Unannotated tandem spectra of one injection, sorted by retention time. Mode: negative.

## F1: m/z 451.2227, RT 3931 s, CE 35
- 135.008 / 160
- 161.029 / 279
- 175.029 / 61
- 203.030 / 77
- 229.172 / 53
- 247.171 / 999
- 249.053 / 49
- 279.181 / 66
- 323.210 / 965
- 333.249 / 51
- 357.109 / 46
- 374.421 / 68
- 389.199 / 98
- 404.927 / 38
- 407.270 / 36
- 415.120 / 78
- 419.344 / 55
- 433.192 / 96

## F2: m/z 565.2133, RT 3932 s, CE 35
- 256.266 / 145
- 257.106 / 136
- 269.769 / 93
- 274.047 / 94
- 275.152 / 83
- 291.098 / 69
- 308.004 / 227
- 309.125 / 999
- 310.216 / 711
- 469.437 / 200
- 470.373 / 187
- 513.301 / 68
- 514.292 / 70
- 520.533 / 74
- 521.934 / 180
- 532.493 / 68
- 547.545 / 159
- 548.285 / 376

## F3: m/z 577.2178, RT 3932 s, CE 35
- 172.877 / 21
- 261.229 / 23
- 283.977 / 23
- 400.291 / 19
- 403.428 / 304
- 404.200 / 999
- 415.258 / 17
- 416.505 / 54
- 421.066 / 31
- 459.203 / 65
- 460.067 / 77
- 482.684 / 40
- 495.668 / 39
- 506.200 / 48
- 510.371 / 41
- 542.256 / 44
- 559.534 / 96
- 560.415 / 38

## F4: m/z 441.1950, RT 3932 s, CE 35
- 157.170 / 90
- 177.178 / 92
- 193.193 / 346
- 195.213 / 167
- 219.091 / 296
- 221.242 / 72
- 235.257 / 87
- 237.201 / 92
- 253.057 / 997
- 259.208 / 303
- 275.196 / 94
- 293.157 / 964
- 311.203 / 999
- 337.299 / 71
- 381.184 / 522
- 395.268 / 212
- 399.297 / 779
- 423.069 / 84

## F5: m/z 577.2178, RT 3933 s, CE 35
- 232.269 / 19
- 297.245 / 22
- 383.316 / 28
- 385.271 / 19
- 403.351 / 137
- 404.344 / 86
- 405.416 / 171
- 413.416 / 22
- 417.391 / 42
- 457.358 / 26
- 461.467 / 65
- 483.503 / 86
- 517.219 / 196
- 533.479 / 32
- 535.375 / 999
- 543.332 / 94
- 549.052 / 38
- 561.205 / 161

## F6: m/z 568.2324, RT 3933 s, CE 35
- 181.026 / 122
- 213.194 / 135
- 256.040 / 133
- 257.080 / 718
- 258.060 / 120
- 275.085 / 999
- 276.190 / 185
- 291.130 / 235
- 292.319 / 147
- 308.087 / 192
- 309.197 / 334
- 310.206 / 198
- 438.348 / 233
- 471.886 / 134
- 480.236 / 115
- 522.203 / 115
- 549.153 / 250
- 549.938 / 341

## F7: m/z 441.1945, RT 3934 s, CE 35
- 157.145 / 81
- 193.105 / 296
- 195.168 / 164
- 219.131 / 273
- 220.976 / 87
- 249.182 / 101
- 253.065 / 999
- 259.237 / 387
- 277.233 / 224
- 285.349 / 95
- 293.261 / 704
- 311.234 / 761
- 323.177 / 80
- 329.262 / 61
- 381.182 / 650
- 395.410 / 149
- 399.263 / 862
- 423.062 / 92

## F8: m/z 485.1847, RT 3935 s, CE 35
- 280.274 / 136
- 339.268 / 176
- 386.259 / 151
- 389.176 / 663
- 399.485 / 128
- 401.107 / 141
- 412.442 / 159
- 413.238 / 192
- 421.507 / 207
- 439.346 / 731
- 440.669 / 999
- 441.357 / 599
- 447.466 / 228
- 449.360 / 561
- 452.823 / 206
- 454.840 / 182
- 467.370 / 325
- 469.449 / 415

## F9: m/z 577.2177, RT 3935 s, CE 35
- 175.203 / 57
- 309.227 / 59
- 383.170 / 54
- 403.220 / 149
- 405.269 / 366
- 461.326 / 70
- 473.321 / 93
- 475.202 / 55
- 479.199 / 66
- 483.418 / 77
- 493.203 / 50
- 517.417 / 288
- 519.242 / 49
- 531.180 / 57
- 533.313 / 77
- 535.282 / 999
- 543.249 / 60
- 561.339 / 195

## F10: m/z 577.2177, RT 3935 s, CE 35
- 253.180 / 39
- 256.022 / 67
- 326.222 / 28
- 364.066 / 70
- 398.204 / 30
- 403.474 / 693
- 404.312 / 999
- 442.098 / 31
- 460.444 / 64
- 463.191 / 38
- 471.735 / 74
- 476.310 / 69
- 482.043 / 131
- 518.284 / 76
- 532.308 / 111
- 542.174 / 32
- 560.194 / 214
- 561.472 / 57

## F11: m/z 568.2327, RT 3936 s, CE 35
- 181.023 / 255
- 186.897 / 81
- 213.153 / 132
- 257.120 / 581
- 258.242 / 129
- 275.195 / 999
- 276.172 / 447
- 291.294 / 94
- 309.152 / 261
- 310.116 / 102
- 311.182 / 76
- 422.407 / 62
- 437.454 / 183
- 438.340 / 74
- 490.909 / 72
- 546.059 / 58
- 549.338 / 122
- 550.357 / 337

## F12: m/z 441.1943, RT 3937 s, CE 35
- 157.120 / 92
- 193.149 / 270
- 195.147 / 211
- 219.156 / 217
- 221.213 / 123
- 235.152 / 98
- 249.108 / 100
- 253.092 / 905
- 259.293 / 200
- 275.296 / 65
- 277.251 / 183
- 279.217 / 66
- 289.135 / 92
- 293.195 / 769
- 311.167 / 917
- 381.221 / 628
- 395.241 / 114
- 399.274 / 999

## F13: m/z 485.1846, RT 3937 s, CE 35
- 331.328 / 188
- 347.348 / 319
- 349.245 / 200
- 353.271 / 306
- 361.041 / 179
- 389.152 / 226
- 398.193 / 383
- 399.285 / 231
- 405.326 / 226
- 424.096 / 226
- 439.171 / 268
- 440.253 / 768
- 441.396 / 999
- 447.101 / 300
- 448.391 / 964
- 449.295 / 418
- 467.308 / 652
- 468.254 / 279

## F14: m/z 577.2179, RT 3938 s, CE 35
- 218.827 / 39
- 225.878 / 23
- 249.048 / 30
- 383.246 / 28
- 399.920 / 36
- 403.266 / 177
- 405.303 / 170
- 431.396 / 30
- 461.402 / 61
- 463.250 / 48
- 483.402 / 50
- 515.364 / 25
- 517.297 / 246
- 519.372 / 80
- 535.423 / 999
- 543.041 / 49
- 560.620 / 43
- 561.456 / 42

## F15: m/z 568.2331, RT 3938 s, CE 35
- 181.066 / 159
- 213.148 / 182
- 255.052 / 41
- 257.138 / 804
- 258.179 / 206
- 275.083 / 999
- 276.127 / 380
- 291.275 / 134
- 292.326 / 76
- 309.168 / 149
- 310.048 / 76
- 310.939 / 93
- 378.193 / 53
- 437.297 / 122
- 438.260 / 80
- 522.267 / 42
- 549.195 / 253
- 550.226 / 429

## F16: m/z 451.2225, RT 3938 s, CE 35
- 134.996 / 204
- 160.988 / 553
- 203.184 / 208
- 247.172 / 999
- 263.062 / 64
- 271.244 / 89
- 279.240 / 98
- 291.300 / 81
- 323.219 / 912
- 347.365 / 105
- 357.217 / 223
- 375.258 / 195
- 389.292 / 207
- 405.429 / 78
- 407.315 / 117
- 419.347 / 90
- 433.050 / 245
- 435.510 / 72

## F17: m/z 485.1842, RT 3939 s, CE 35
- 280.265 / 150
- 341.308 / 162
- 347.324 / 448
- 358.978 / 136
- 387.376 / 136
- 399.466 / 388
- 403.378 / 163
- 425.148 / 143
- 427.352 / 167
- 429.294 / 307
- 438.134 / 316
- 439.220 / 766
- 440.188 / 642
- 441.207 / 999
- 447.121 / 226
- 448.262 / 867
- 449.350 / 230
- 467.158 / 460

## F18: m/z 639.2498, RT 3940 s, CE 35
- 257.083 / 18
- 291.180 / 30
- 309.214 / 249
- 315.293 / 999
- 316.376 / 17
- 365.235 / 22
- 481.389 / 19
- 523.808 / 26
- 531.169 / 62
- 563.346 / 62
- 577.400 / 16
- 593.245 / 23
- 594.989 / 39
- 595.589 / 27
- 603.442 / 21
- 607.158 / 163
- 611.353 / 17
- 621.395 / 64

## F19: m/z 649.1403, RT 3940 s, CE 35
- 320.218 / 28
- 426.436 / 36
- 501.211 / 50
- 503.426 / 36
- 521.500 / 39
- 529.346 / 29
- 557.234 / 26
- 559.301 / 32
- 588.724 / 33
- 603.158 / 190
- 603.794 / 39
- 605.424 / 999
- 626.477 / 50
- 627.543 / 61
- 629.503 / 76
- 631.158 / 159
- 634.791 / 82
- 642.889 / 33

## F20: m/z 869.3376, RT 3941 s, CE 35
- 326.172 / 48
- 327.273 / 51
- 378.428 / 138
- 379.308 / 378
- 439.118 / 42
- 447.296 / 49
- 475.106 / 117
- 490.309 / 74
- 491.196 / 362
- 507.662 / 49
- 508.334 / 332
- 509.340 / 999
- 543.053 / 260
- 739.446 / 86
- 782.497 / 49
- 835.474 / 197
- 850.276 / 82
- 851.179 / 337

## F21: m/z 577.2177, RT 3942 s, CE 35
- 173.111 / 11
- 285.223 / 11
- 403.254 / 999
- 415.354 / 32
- 453.381 / 12
- 459.224 / 107
- 479.555 / 10
- 515.509 / 19
- 517.203 / 23
- 533.404 / 23
- 541.403 / 17
- 558.470 / 22
- 559.459 / 26

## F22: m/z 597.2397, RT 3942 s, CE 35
- 171.068 / 30
- 181.115 / 68
- 213.019 / 57
- 257.085 / 423
- 274.198 / 93
- 275.190 / 999
- 321.220 / 614
- 467.079 / 101
- 517.570 / 36
- 551.289 / 39
- 553.419 / 91
- 563.250 / 38
- 565.348 / 58
- 569.506 / 33
- 576.509 / 28
- 577.911 / 44
- 578.765 / 81
- 579.366 / 455

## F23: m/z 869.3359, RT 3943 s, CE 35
- 359.122 / 88
- 379.269 / 265
- 447.193 / 44
- 457.302 / 80
- 474.700 / 53
- 475.558 / 50
- 489.771 / 58
- 491.104 / 377
- 508.209 / 213
- 509.321 / 999
- 543.334 / 53
- 739.353 / 95
- 782.527 / 65
- 816.466 / 51
- 817.232 / 128
- 835.445 / 319
- 850.636 / 44
- 851.399 / 91

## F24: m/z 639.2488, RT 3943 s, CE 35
- 257.255 / 12
- 260.300 / 14
- 271.110 / 19
- 291.052 / 36
- 309.170 / 188
- 315.300 / 999
- 323.190 / 24
- 349.829 / 13
- 365.239 / 14
- 509.304 / 15
- 531.178 / 24
- 563.174 / 32
- 577.404 / 26
- 593.284 / 35
- 595.251 / 29
- 606.416 / 14
- 607.057 / 42
- 621.308 / 125

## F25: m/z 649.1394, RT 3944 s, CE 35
- 254.308 / 36
- 463.162 / 40
- 505.481 / 78
- 525.904 / 48
- 526.788 / 40
- 564.862 / 49
- 573.109 / 43
- 581.559 / 43
- 590.440 / 60
- 602.875 / 45
- 603.569 / 111
- 604.512 / 78
- 605.209 / 999
- 609.351 / 68
- 613.408 / 37
- 626.848 / 33
- 630.612 / 136
- 631.483 / 157

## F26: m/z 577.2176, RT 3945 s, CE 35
- 359.417 / 28
- 403.203 / 999
- 415.384 / 30
- 448.494 / 10
- 459.275 / 64
- 473.487 / 13
- 533.379 / 19
- 559.092 / 46

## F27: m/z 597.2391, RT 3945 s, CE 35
- 181.041 / 146
- 187.021 / 36
- 198.922 / 37
- 213.073 / 52
- 231.170 / 27
- 239.131 / 39
- 257.074 / 333
- 274.201 / 40
- 275.154 / 999
- 321.367 / 418
- 467.250 / 73
- 521.237 / 34
- 551.067 / 38
- 552.701 / 44
- 553.495 / 48
- 577.341 / 31
- 578.850 / 128
- 579.491 / 149

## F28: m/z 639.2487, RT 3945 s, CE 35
- 257.069 / 17
- 271.224 / 14
- 275.121 / 20
- 309.190 / 179
- 315.286 / 999
- 316.254 / 13
- 323.250 / 31
- 349.231 / 29
- 441.091 / 16
- 478.501 / 13
- 531.096 / 43
- 554.677 / 22
- 577.374 / 27
- 592.914 / 45
- 593.611 / 13
- 595.341 / 54
- 607.251 / 62
- 621.363 / 84

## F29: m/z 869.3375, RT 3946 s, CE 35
- 309.137 / 115
- 327.055 / 61
- 347.243 / 96
- 359.656 / 71
- 361.139 / 60
- 378.252 / 193
- 379.090 / 277
- 465.199 / 58
- 475.261 / 65
- 491.278 / 366
- 508.175 / 288
- 509.291 / 999
- 543.228 / 119
- 816.385 / 73
- 817.338 / 129
- 835.336 / 287
- 850.112 / 92
- 851.333 / 168

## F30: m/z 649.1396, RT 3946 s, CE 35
- 311.092 / 58
- 313.283 / 43
- 477.171 / 52
- 489.277 / 33
- 495.492 / 29
- 526.244 / 69
- 545.102 / 38
- 549.462 / 52
- 563.350 / 30
- 601.137 / 40
- 602.650 / 50
- 603.389 / 69
- 605.302 / 999
- 613.176 / 61
- 615.419 / 49
- 617.902 / 103
- 626.229 / 29
- 631.183 / 94

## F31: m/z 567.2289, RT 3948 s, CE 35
- 169.149 / 37
- 181.051 / 143
- 213.155 / 151
- 255.322 / 92
- 257.049 / 982
- 274.220 / 118
- 275.114 / 999
- 291.275 / 282
- 309.113 / 394
- 311.020 / 61
- 421.306 / 53
- 437.276 / 157
- 470.380 / 38
- 471.448 / 68
- 521.407 / 86
- 522.127 / 41
- 523.401 / 36
- 549.123 / 513

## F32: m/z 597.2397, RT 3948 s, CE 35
- 181.108 / 100
- 257.201 / 263
- 274.278 / 170
- 275.151 / 999
- 287.223 / 49
- 316.879 / 48
- 321.185 / 692
- 331.236 / 75
- 365.148 / 53
- 388.923 / 47
- 413.438 / 50
- 419.224 / 60
- 467.107 / 160
- 521.171 / 65
- 553.327 / 303
- 576.551 / 107
- 577.716 / 66
- 579.112 / 324

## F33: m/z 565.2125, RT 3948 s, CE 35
- 269.177 / 126
- 270.115 / 182
- 271.042 / 210
- 309.216 / 238
- 384.282 / 61
- 427.521 / 72
- 433.344 / 79
- 449.188 / 72
- 469.279 / 465
- 487.189 / 317
- 491.204 / 113
- 503.429 / 94
- 513.257 / 169
- 519.204 / 149
- 520.745 / 88
- 521.386 / 209
- 531.187 / 125
- 547.385 / 999

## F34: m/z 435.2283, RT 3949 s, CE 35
- 149.105 / 119
- 163.129 / 114
- 219.195 / 348
- 233.120 / 261
- 245.182 / 162
- 248.214 / 112
- 263.189 / 999
- 272.057 / 71
- 277.077 / 83
- 307.122 / 219
- 329.370 / 261
- 359.292 / 323
- 373.403 / 343
- 376.414 / 149
- 389.269 / 184
- 391.414 / 175
- 400.265 / 93
- 417.243 / 253

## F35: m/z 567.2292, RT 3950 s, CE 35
- 179.208 / 29
- 180.963 / 158
- 213.130 / 62
- 255.152 / 27
- 257.030 / 643
- 275.117 / 999
- 282.968 / 23
- 291.292 / 143
- 309.188 / 369
- 387.142 / 26
- 399.322 / 42
- 421.255 / 37
- 437.229 / 151
- 469.318 / 44
- 471.199 / 73
- 521.150 / 80
- 548.239 / 46
- 549.312 / 398

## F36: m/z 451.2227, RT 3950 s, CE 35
- 134.983 / 298
- 136.011 / 197
- 160.953 / 726
- 161.989 / 135
- 203.118 / 244
- 204.053 / 121
- 230.083 / 145
- 247.039 / 999
- 248.179 / 746
- 264.153 / 148
- 323.031 / 260
- 324.269 / 323
- 375.162 / 350
- 389.446 / 220
- 390.390 / 220
- 419.089 / 208
- 420.209 / 181
- 434.402 / 185

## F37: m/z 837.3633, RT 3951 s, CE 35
- 240.913 / 24
- 258.007 / 29
- 259.258 / 102
- 329.214 / 89
- 347.243 / 159
- 359.331 / 156
- 415.127 / 33
- 441.137 / 65
- 459.246 / 403
- 476.297 / 207
- 477.220 / 999
- 477.842 / 28
- 493.072 / 54
- 511.274 / 222
- 707.579 / 41
- 793.246 / 28
- 815.034 / 40
- 819.461 / 268

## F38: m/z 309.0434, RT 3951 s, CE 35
- 229.070 / 999
- 257.139 / 29
- 274.956 / 40
- 291.122 / 44

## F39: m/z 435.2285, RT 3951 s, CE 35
- 148.992 / 149
- 219.129 / 283
- 233.194 / 196
- 245.121 / 93
- 248.092 / 112
- 263.192 / 999
- 307.190 / 98
- 329.259 / 177
- 339.128 / 83
- 358.298 / 81
- 359.376 / 488
- 372.457 / 68
- 373.388 / 171
- 389.020 / 111
- 391.306 / 405
- 407.219 / 207
- 416.755 / 96
- 417.417 / 149

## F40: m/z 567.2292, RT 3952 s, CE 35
- 181.023 / 189
- 254.968 / 118
- 257.216 / 498
- 275.045 / 999
- 291.100 / 65
- 309.199 / 777
- 385.103 / 58
- 387.266 / 49
- 421.240 / 73
- 437.244 / 136
- 470.513 / 55
- 487.521 / 71
- 489.499 / 71
- 523.460 / 74
- 531.395 / 46
- 533.548 / 65
- 537.375 / 54
- 549.136 / 518

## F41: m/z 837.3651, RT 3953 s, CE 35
- 241.042 / 54
- 258.978 / 152
- 329.247 / 100
- 346.266 / 68
- 347.186 / 227
- 359.348 / 101
- 458.342 / 100
- 459.322 / 445
- 475.427 / 47
- 476.658 / 477
- 477.397 / 999
- 510.113 / 40
- 511.314 / 181
- 706.289 / 39
- 707.430 / 170
- 716.321 / 94
- 818.513 / 69
- 819.501 / 338

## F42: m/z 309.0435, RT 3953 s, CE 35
- 229.120 / 999
- 257.178 / 32
- 275.002 / 18
- 291.042 / 25

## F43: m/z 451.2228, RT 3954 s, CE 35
- 134.971 / 207
- 136.067 / 189
- 161.078 / 799
- 162.003 / 270
- 203.209 / 205
- 247.093 / 897
- 248.073 / 999
- 272.258 / 180
- 323.242 / 301
- 324.210 / 714
- 358.433 / 134
- 375.341 / 391
- 376.321 / 243
- 389.811 / 378
- 407.962 / 147
- 420.317 / 182
- 433.325 / 176
- 434.275 / 251

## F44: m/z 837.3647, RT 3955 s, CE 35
- 259.111 / 117
- 329.179 / 76
- 346.224 / 60
- 347.253 / 143
- 359.378 / 94
- 433.039 / 40
- 441.217 / 38
- 458.291 / 65
- 459.228 / 280
- 476.412 / 185
- 477.329 / 999
- 493.100 / 67
- 511.166 / 237
- 706.460 / 61
- 707.327 / 62
- 793.055 / 41
- 818.298 / 66
- 819.396 / 296

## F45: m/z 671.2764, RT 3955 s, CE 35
- 213.128 / 39
- 257.042 / 154
- 275.111 / 144
- 291.133 / 101
- 308.357 / 60
- 309.182 / 999
- 315.277 / 178
- 323.137 / 31
- 370.386 / 15
- 443.065 / 15
- 503.243 / 21
- 509.234 / 39
- 581.640 / 32
- 595.742 / 16
- 601.453 / 20
- 625.098 / 23
- 639.324 / 637
- 653.420 / 86

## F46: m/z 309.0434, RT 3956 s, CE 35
- 229.129 / 999
- 257.158 / 18
- 275.094 / 14
- 291.040 / 24

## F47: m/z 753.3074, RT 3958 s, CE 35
- 241.041 / 48
- 259.189 / 144
- 311.190 / 53
- 329.153 / 79
- 363.223 / 48
- 397.214 / 41
- 441.234 / 128
- 449.183 / 45
- 459.166 / 219
- 475.340 / 226
- 492.263 / 62
- 493.313 / 749
- 510.182 / 55
- 511.291 / 999
- 675.634 / 36
- 708.852 / 42
- 709.471 / 260
- 735.327 / 146

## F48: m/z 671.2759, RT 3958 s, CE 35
- 257.113 / 117
- 275.052 / 52
- 291.175 / 50
- 308.096 / 49
- 309.102 / 999
- 315.249 / 150
- 341.103 / 18
- 347.387 / 12
- 413.369 / 25
- 550.173 / 11
- 563.501 / 33
- 621.195 / 37
- 625.214 / 17
- 638.742 / 51
- 639.352 / 416
- 640.552 / 11
- 653.210 / 22

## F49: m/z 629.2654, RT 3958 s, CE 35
- 213.143 / 14
- 257.205 / 26
- 274.096 / 23
- 275.138 / 260
- 353.374 / 999
- 365.321 / 18
- 569.314 / 13
- 611.167 / 95

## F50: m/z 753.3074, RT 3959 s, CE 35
- 241.118 / 64
- 259.104 / 134
- 259.998 / 80
- 329.186 / 85
- 441.248 / 110
- 442.375 / 53
- 459.227 / 205
- 460.265 / 221
- 475.332 / 140
- 476.286 / 99
- 493.237 / 630
- 494.254 / 648
- 511.180 / 767
- 512.321 / 999
- 676.501 / 74
- 692.235 / 70
- 710.493 / 261
- 736.386 / 185

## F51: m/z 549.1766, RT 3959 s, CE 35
- 162.019 / 170
- 177.103 / 666
- 177.912 / 38
- 178.857 / 37
- 193.063 / 999
- 363.364 / 26
- 371.161 / 112
- 385.307 / 31
- 395.261 / 27
- 418.909 / 31
- 430.961 / 27
- 477.282 / 68
- 487.299 / 28
- 503.336 / 76
- 505.390 / 91
- 521.350 / 90
- 525.966 / 36
- 530.931 / 87

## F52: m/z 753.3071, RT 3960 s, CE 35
- 241.198 / 55
- 259.100 / 143
- 311.160 / 32
- 329.214 / 61
- 363.212 / 36
- 397.271 / 36
- 441.257 / 105
- 458.760 / 82
- 459.412 / 143
- 475.092 / 163
- 477.251 / 32
- 492.191 / 86
- 493.245 / 734
- 510.317 / 131
- 511.254 / 999
- 708.557 / 49
- 709.386 / 307
- 735.342 / 115

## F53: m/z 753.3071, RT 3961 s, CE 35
- 241.055 / 84
- 259.103 / 207
- 329.312 / 66
- 330.235 / 64
- 441.312 / 97
- 442.202 / 110
- 450.439 / 62
- 459.242 / 159
- 460.284 / 198
- 475.214 / 182
- 476.235 / 161
- 493.226 / 828
- 494.330 / 756
- 511.247 / 978
- 512.290 / 999
- 658.394 / 92
- 710.321 / 521
- 736.336 / 337

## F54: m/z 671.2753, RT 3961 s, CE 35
- 244.939 / 11
- 257.202 / 86
- 275.184 / 69
- 291.254 / 55
- 308.264 / 57
- 309.213 / 999
- 315.251 / 142
- 323.246 / 23
- 341.285 / 17
- 541.376 / 20
- 575.596 / 11
- 607.282 / 11
- 609.506 / 12
- 621.166 / 17
- 627.394 / 13
- 639.225 / 436
- 652.682 / 35
- 653.556 / 56

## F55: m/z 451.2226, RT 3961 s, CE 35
- 134.932 / 269
- 160.959 / 342
- 162.971 / 60
- 175.026 / 54
- 203.189 / 184
- 229.011 / 67
- 247.172 / 999
- 271.256 / 104
- 273.342 / 75
- 279.156 / 77
- 303.126 / 58
- 323.187 / 467
- 357.349 / 111
- 374.202 / 135
- 375.275 / 95
- 389.333 / 186
- 419.277 / 64
- 433.266 / 87

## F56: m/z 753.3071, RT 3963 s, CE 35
- 241.020 / 51
- 259.086 / 157
- 311.134 / 50
- 329.159 / 77
- 363.173 / 41
- 441.207 / 89
- 449.277 / 35
- 459.256 / 243
- 475.256 / 161
- 477.281 / 33
- 492.379 / 136
- 493.244 / 763
- 510.408 / 165
- 511.226 / 999
- 675.459 / 36
- 708.433 / 45
- 709.455 / 263
- 735.336 / 111

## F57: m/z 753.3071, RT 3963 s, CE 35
- 241.115 / 75
- 259.089 / 270
- 260.145 / 106
- 329.151 / 84
- 363.226 / 77
- 441.253 / 155
- 442.304 / 135
- 459.209 / 298
- 460.287 / 176
- 475.203 / 192
- 476.231 / 183
- 493.202 / 862
- 494.318 / 752
- 510.603 / 62
- 511.244 / 845
- 512.262 / 999
- 710.354 / 568
- 736.461 / 246

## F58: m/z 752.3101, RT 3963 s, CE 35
- 240.081 / 40
- 241.157 / 32
- 258.167 / 136
- 259.161 / 71
- 310.160 / 43
- 328.104 / 51
- 440.219 / 104
- 458.200 / 316
- 474.311 / 191
- 476.198 / 54
- 492.197 / 929
- 509.260 / 32
- 510.323 / 999
- 612.407 / 34
- 674.356 / 34
- 708.374 / 404
- 733.603 / 84
- 734.382 / 123

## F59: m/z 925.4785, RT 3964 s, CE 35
- 455.680 / 13
- 523.487 / 223
- 569.534 / 31
- 595.374 / 241
- 731.562 / 999
- 775.462 / 33
- 881.505 / 13

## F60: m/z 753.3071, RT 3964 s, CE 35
- 259.125 / 143
- 260.210 / 74
- 329.179 / 71
- 441.268 / 143
- 442.463 / 104
- 459.283 / 228
- 460.333 / 100
- 461.224 / 100
- 476.286 / 126
- 477.190 / 153
- 493.299 / 235
- 494.238 / 364
- 495.256 / 654
- 511.275 / 250
- 512.299 / 463
- 513.334 / 999
- 711.328 / 399
- 737.304 / 239

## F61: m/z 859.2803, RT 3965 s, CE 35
- 727.291 / 999

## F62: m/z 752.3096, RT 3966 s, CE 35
- 240.228 / 32
- 258.263 / 68
- 259.127 / 105
- 343.983 / 29
- 414.276 / 37
- 440.293 / 78
- 448.254 / 41
- 458.172 / 202
- 474.218 / 207
- 491.423 / 67
- 492.234 / 999
- 509.123 / 43
- 510.270 / 875
- 656.508 / 38
- 674.536 / 47
- 705.584 / 29
- 708.439 / 271
- 734.429 / 125

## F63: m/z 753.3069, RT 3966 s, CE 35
- 241.096 / 102
- 259.100 / 248
- 441.318 / 95
- 459.164 / 348
- 460.333 / 198
- 475.208 / 82
- 476.372 / 175
- 477.445 / 190
- 493.253 / 315
- 494.281 / 731
- 495.232 / 908
- 511.243 / 385
- 512.223 / 745
- 513.219 / 999
- 710.537 / 145
- 711.520 / 474
- 736.622 / 148
- 737.474 / 279

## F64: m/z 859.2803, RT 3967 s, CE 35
- 683.367 / 12
- 727.299 / 999
- 728.292 / 315

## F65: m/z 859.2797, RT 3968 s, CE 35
- 551.209 / 11
- 727.287 / 999

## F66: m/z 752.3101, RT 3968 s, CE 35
- 241.148 / 47
- 258.110 / 147
- 259.159 / 52
- 310.125 / 75
- 311.172 / 34
- 328.167 / 72
- 414.195 / 43
- 440.304 / 165
- 458.189 / 304
- 474.273 / 170
- 492.222 / 963
- 510.282 / 999
- 562.324 / 29
- 656.381 / 41
- 690.467 / 36
- 708.417 / 238
- 718.513 / 41
- 734.340 / 153

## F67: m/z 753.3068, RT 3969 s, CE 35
- 259.138 / 275
- 441.250 / 109
- 442.447 / 121
- 459.295 / 199
- 460.311 / 148
- 475.318 / 104
- 476.404 / 108
- 477.332 / 157
- 493.201 / 508
- 494.341 / 838
- 495.263 / 841
- 511.293 / 572
- 512.211 / 701
- 513.309 / 999
- 710.362 / 155
- 711.507 / 435
- 736.313 / 169
- 737.366 / 263

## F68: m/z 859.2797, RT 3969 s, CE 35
- 551.323 / 15
- 683.161 / 13
- 727.280 / 999
- 728.348 / 403

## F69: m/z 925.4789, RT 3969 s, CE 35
- 455.547 / 16
- 523.468 / 268
- 524.552 / 174
- 551.617 / 13
- 569.510 / 24
- 570.602 / 38
- 595.330 / 360
- 596.442 / 184
- 731.546 / 999
- 732.637 / 939
- 775.127 / 47
- 776.411 / 29
- 882.603 / 12

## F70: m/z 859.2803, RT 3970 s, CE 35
- 727.290 / 999

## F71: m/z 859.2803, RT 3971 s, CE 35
- 551.235 / 10
- 683.257 / 10
- 727.287 / 999
- 728.281 / 333

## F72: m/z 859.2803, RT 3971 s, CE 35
- 727.422 / 215
- 728.365 / 999
- 729.341 / 190

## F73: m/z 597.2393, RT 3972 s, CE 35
- 181.074 / 61
- 257.085 / 448
- 275.072 / 999
- 282.928 / 89
- 321.236 / 921
- 419.229 / 295
- 432.913 / 104
- 445.303 / 80
- 503.093 / 62
- 515.408 / 76
- 521.262 / 810
- 531.382 / 65
- 547.198 / 579
- 553.115 / 420
- 565.293 / 254
- 576.385 / 120
- 577.376 / 177
- 579.189 / 619

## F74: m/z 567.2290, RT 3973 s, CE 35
- 239.037 / 54
- 254.837 / 57
- 257.171 / 112
- 275.186 / 123
- 291.218 / 88
- 307.041 / 83
- 309.209 / 999
- 325.139 / 64
- 413.361 / 59
- 437.291 / 58
- 445.275 / 138
- 471.105 / 144
- 489.380 / 232
- 491.139 / 60
- 521.289 / 199
- 523.317 / 323
- 533.404 / 55
- 549.440 / 313

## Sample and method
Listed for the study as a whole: Petroselinum crispum, blank sample
Mass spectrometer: LTQ-FT (Thermo Fisher Scientific)
Sample: treatment: cultivation shelf grown, 15N labeled; tissue: root; cultivar: Paramount
Project: LC-MS analysis of parsley
Repository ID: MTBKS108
